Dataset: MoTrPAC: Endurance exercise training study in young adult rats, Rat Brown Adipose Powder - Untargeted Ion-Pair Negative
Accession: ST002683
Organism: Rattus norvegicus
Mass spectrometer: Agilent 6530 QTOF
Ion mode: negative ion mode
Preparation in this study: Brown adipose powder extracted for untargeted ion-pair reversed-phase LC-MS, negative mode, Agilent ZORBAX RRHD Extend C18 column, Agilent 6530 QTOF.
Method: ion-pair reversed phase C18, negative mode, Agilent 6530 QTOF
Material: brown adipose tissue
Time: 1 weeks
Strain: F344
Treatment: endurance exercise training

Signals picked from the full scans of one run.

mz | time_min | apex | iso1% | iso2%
493.107 | 10.11 | 8.8e3 | 22 | -
916.212 | 10.11 | 5.7e3 | 34 | -
617.242 | 10.11 | 3.4e3 | 33 | -
611.145 | 10.13 | 6.3e3 | - | -
605.132 | 10.13 | 3.2e3 | - | -
443.124 | 10.13 | 2.6e3 | - | -
871.228 | 10.14 | 4.6e3 | 42 | -
141.017 | 10.14 | 2.3e3 | - | -
376.100 | 10.16 | 2.3e3 | - | -
803.838 | 10.18 | 2.6e3 | 32 | -
338.988 | 10.19 | 3.5e3 | - | -
964.229 | 10.19 | 2.9e3 | 70 | 25
455.098 | 10.21 | 1.1e4 | 27 | -
399.100 | 10.21 | 6.8e3 | 22 | -
124.984 | 10.21 | 4.8e3 | - | -
540.074 | 10.21 | 2.5e3 | - | -
217.003 | 10.23 | 2.6e3 | - | -
467.182 | 10.24 | 2.8e3 | - | -
422.088 | 10.29 | 6.4e3 | 16 | -
326.193 | 10.29 | 3.8e3 | - | -
443.251 | 10.34 | 3.0e3 | 17 | -
225.927 | 10.38 | 3.1e3 | - | -
311.050 | 10.38 | 2.4e3 | - | -
345.134 | 10.39 | 6.1e3 | - | -
289.068 | 10.39 | 3.4e3 | - | -
271.057 | 10.39 | 3.2e3 | - | -
410.043 | 10.41 | 6.3e3 | - | -
651.139 | 10.41 | 2.3e3 | 26 | -
388.061 | 10.43 | 6.6e3 | - | -
403.008 | 10.43 | 4.9e3 | - | -
629.156 | 10.43 | 3.5e3 | 26 | -
495.020 | 10.43 | 3.1e3 | - | -
971.202 | 10.43 | 2.6e3 | 54 | -
517.003 | 10.43 | 2.6e3 | - | -
832.061 | 10.43 | 2.5e3 | - | -
481.977 | 10.46 | 4.1e3 | - | -
493.108 | 10.49 | 2.8e3 | - | -
462.067 | 10.53 | 4.2e3 | 28 | -
484.048 | 10.54 | 2.4e3 | - | -
713.257 | 10.56 | 1.0e4 | 44 | 13
515.089 | 10.56 | 1.0e4 | 27 | -
600.067 | 10.56 | 5.9e3 | 30 | -
798.235 | 10.56 | 5.5e3 | 47 | -
509.140 | 10.56 | 4.0e3 | - | -
628.939 | 10.56 | 3.9e3 | 26 | -
512.116 | 10.56 | 3.8e3 | 28 | -
685.044 | 10.56 | 3.3e3 | - | -
316.921 | 10.56 | 3.3e3 | - | -
883.212 | 10.56 | 3.2e3 | 45 | -
896.093 | 10.56 | 3.1e3 | 38 | -
486.876 | 10.56 | 3.1e3 | - | -
795.259 | 10.56 | 2.6e3 | 47 | -
594.049 | 10.56 | 2.6e3 | - | -
130.945 | 10.56 | 2.4e3 | - | -
443.065 | 10.56 | 2.3e3 | - | -
612.948 | 10.58 | 1.0e4 | 18 | -
504.944 | 10.58 | 6.0e3 | - | -
874.111 | 10.58 | 3.7e3 | - | -
401.898 | 10.58 | 3.0e3 | - | -
571.854 | 10.58 | 2.9e3 | - | -
650.924 | 10.58 | 2.4e3 | - | -
634.929 | 10.59 | 6.6e3 | 13 | -
543.965 | 10.59 | 4.9e3 | 13 | -
719.906 | 10.59 | 4.5e3 | 21 | -
589.921 | 10.59 | 3.3e3 | - | -
804.885 | 10.59 | 3.1e3 | - | -
889.862 | 10.59 | 2.7e3 | - | -
443.124 | 10.61 | 1.0e4 | - | -
411.148 | 10.61 | 2.7e3 | - | -
792.946 | 10.63 | 8.4e3 | 20 | -
1151.967 | 10.63 | 5.6e3 | 40 | -
347.150 | 10.63 | 5.4e3 | 32 | -
877.925 | 10.63 | 4.2e3 | - | -
1173.947 | 10.63 | 2.7e3 | - | -
786.929 | 10.63 | 2.6e3 | - | -
1167.959 | 10.63 | 2.4e3 | 43 | -
1108.002 | 10.64 | 1.1e4 | 32 | 12
1129.985 | 10.64 | 7.2e3 | 45 | 17
1123.995 | 10.64 | 4.7e3 | 41 | -
1145.976 | 10.64 | 3.9e3 | 36 | -
701.950 | 10.64 | 3.8e3 | 26 | -
679.969 | 10.64 | 3.5e3 | - | -
1102.017 | 10.64 | 3.3e3 | 34 | -
698.985 | 10.64 | 3.0e3 | - | -
1106.959 | 10.64 | 2.9e3 | - | -
1062.995 | 10.64 | 2.7e3 | 38 | -
1086.021 | 10.66 | 9.1e3 | 41 | 18
782.133 | 10.66 | 8.2e3 | 28 | -
878.077 | 10.66 | 3.7e3 | 32 | -
1084.979 | 10.66 | 3.2e3 | - | -
507.993 | 10.66 | 2.3e3 | - | -
678.951 | 10.66 | 2.2e3 | - | -
793.101 | 10.68 | 1.0e4 | 32 | 10
832.100 | 10.68 | 3.9e3 | 31 | -
1193.133 | 10.68 | 3.0e3 | 46 | 24
593.020 | 10.73 | 6.0e3 | 21 | -
828.113 | 10.73 | 3.9e3 | - | -
885.091 | 10.74 | 3.3e3 | 47 | -
1035.174 | 10.76 | 4.8e3 | 49 | 33
1061.064 | 10.76 | 2.3e3 | - | -
638.052 | 10.81 | 6.0e3 | - | -
1020.243 | 10.81 | 2.9e3 | 37 | -
523.004 | 10.81 | 2.6e3 | - | -
326.204 | 10.81 | 2.3e3 | - | -
1038.253 | 10.81 | 2.3e3 | - | -
1011.971 | 10.83 | 4.8e3 | - | -
782.159 | 10.83 | 4.5e3 | 42 | -
589.942 | 10.83 | 3.3e3 | - | -
1029.013 | 10.83 | 2.3e3 | - | -
989.989 | 10.84 | 5.5e3 | 32 | 15
480.131 | 10.84 | 3.9e3 | - | -
426.036 | 10.84 | 3.8e3 | 31 | -
719.931 | 10.84 | 3.1e3 | - | -
1033.954 | 10.84 | 3.0e3 | - | -
1055.936 | 10.84 | 2.3e3 | - | -
417.133 | 10.86 | 5.4e3 | - | -
558.918 | 10.86 | 3.9e3 | - | -
561.927 | 10.86 | 2.9e3 | - | -
1050.985 | 10.86 | 2.6e3 | 43 | -
1072.913 | 10.91 | 6.5e3 | 40 | -
989.957 | 10.91 | 6.2e3 | 24 | -
713.169 | 10.91 | 2.6e3 | - | -
483.964 | 10.91 | 2.6e3 | - | -
1090.883 | 10.91 | 2.2e3 | - | -
625.939 | 10.93 | 2.7e3 | - | -
885.112 | 10.96 | 9.8e3 | 50 | 22
1068.903 | 10.96 | 9.7e3 | 34 | 45
1036.970 | 10.96 | 7.7e3 | - | -
771.947 | 10.96 | 7.6e3 | 15 | -
521.007 | 10.96 | 6.6e3 | - | -
1042.950 | 10.96 | 4.5e3 | 30 | -
1028.002 | 10.96 | 4.1e3 | - | -
1023.974 | 10.96 | 2.7e3 | 36 | -
789.451 | 10.96 | 2.6e3 | - | -
1031.961 | 10.96 | 2.4e3 | 43 | -
561.908 | 10.98 | 4.9e3 | 24 | 50
1028.980 | 10.98 | 4.2e3 | 39 | -
1043.452 | 10.98 | 2.5e3 | - | -
524.963 | 10.98 | 2.4e3 | 52 | -
1035.469 | 11.03 | 2.9e3 | - | -
835.041 | 11.04 | 6.7e3 | 32 | -
739.202 | 11.04 | 4.8e3 | 39 | -
1063.903 | 11.04 | 4.6e3 | 38 | -
532.445 | 11.04 | 4.3e3 | 35 | -
748.114 | 11.04 | 2.9e3 | 33 | -
590.929 | 11.06 | 1.2e4 | 21 | -
1087.878 | 11.08 | 1.1e4 | 34 | 12
618.923 | 11.08 | 4.4e3 | - | -
549.953 | 11.08 | 3.7e3 | - | -
576.911 | 11.08 | 3.6e3 | 27 | -
426.022 | 11.08 | 3.6e3 | 23 | -
1109.858 | 11.08 | 3.3e3 | - | -
640.903 | 11.09 | 2.6e3 | 25 | -
1078.929 | 11.11 | 9.0e3 | 29 | 15
1100.911 | 11.11 | 4.7e3 | 34 | 13
643.878 | 11.13 | 4.9e3 | 20 | -
772.179 | 11.13 | 2.7e3 | 31 | -
634.930 | 11.14 | 5.7e3 | 19 | -
1122.892 | 11.14 | 3.3e3 | 23 | -
697.925 | 11.14 | 2.7e3 | 18 | -
462.192 | 11.16 | 4.8e3 | 26 | 13
889.862 | 11.16 | 2.6e3 | - | -
749.925 | 11.18 | 7.3e3 | 46 | 20
719.908 | 11.18 | 6.1e3 | 17 | 6
749.249 | 11.18 | 2.5e3 | 39 | -
804.885 | 11.19 | 3.8e3 | - | -
132.924 | 11.21 | 1.1e4 | - | -
100.934 | 11.21 | 6.3e3 | - | -
115.921 | 11.21 | 6.2e3 | - | -
590.961 | 11.21 | 5.4e3 | 13 | -
395.149 | 11.21 | 5.1e3 | - | -
459.193 | 11.21 | 4.0e3 | - | -
792.174 | 11.21 | 3.9e3 | - | -
161.914 | 11.21 | 3.4e3 | - | -
62.988 | 11.21 | 3.1e3 | - | -
800.144 | 11.23 | 8.8e3 | 35 | 10
194.989 | 11.23 | 5.6e3 | - | -
146.966 | 11.23 | 5.5e3 | - | -
823.114 | 11.23 | 4.7e3 | 27 | -
131.945 | 11.23 | 4.6e3 | - | -
116.929 | 11.23 | 3.4e3 | - | -
401.899 | 11.23 | 2.5e3 | - | -
822.124 | 11.23 | 2.2e3 | - | -
951.135 | 11.24 | 7.3e3 | 66 | 34
1042.221 | 11.24 | 4.7e3 | 49 | 22
945.133 | 11.24 | 3.8e3 | 41 | -
126.989 | 11.24 | 3.5e3 | - | -
241.011 | 11.24 | 3.2e3 | - | -
571.855 | 11.24 | 2.3e3 | - | -
1146.068 | 11.26 | 6.3e3 | 45 | 27
63.993 | 11.26 | 4.9e3 | - | -
226.995 | 11.28 | 4.6e3 | - | -
561.540 | 11.28 | 4.6e3 | 44 | -
815.037 | 11.28 | 2.4e3 | 33 | -
1097.631 | 11.29 | 8.9e3 | 84 | -
1159.103 | 11.29 | 5.2e3 | 41 | 30
280.159 | 11.29 | 2.2e3 | 25 | -
1137.121 | 11.31 | 1.1e4 | 38 | 20
1093.659 | 11.31 | 1.1e4 | 39 | -
1072.679 | 11.31 | 1.0e4 | - | -
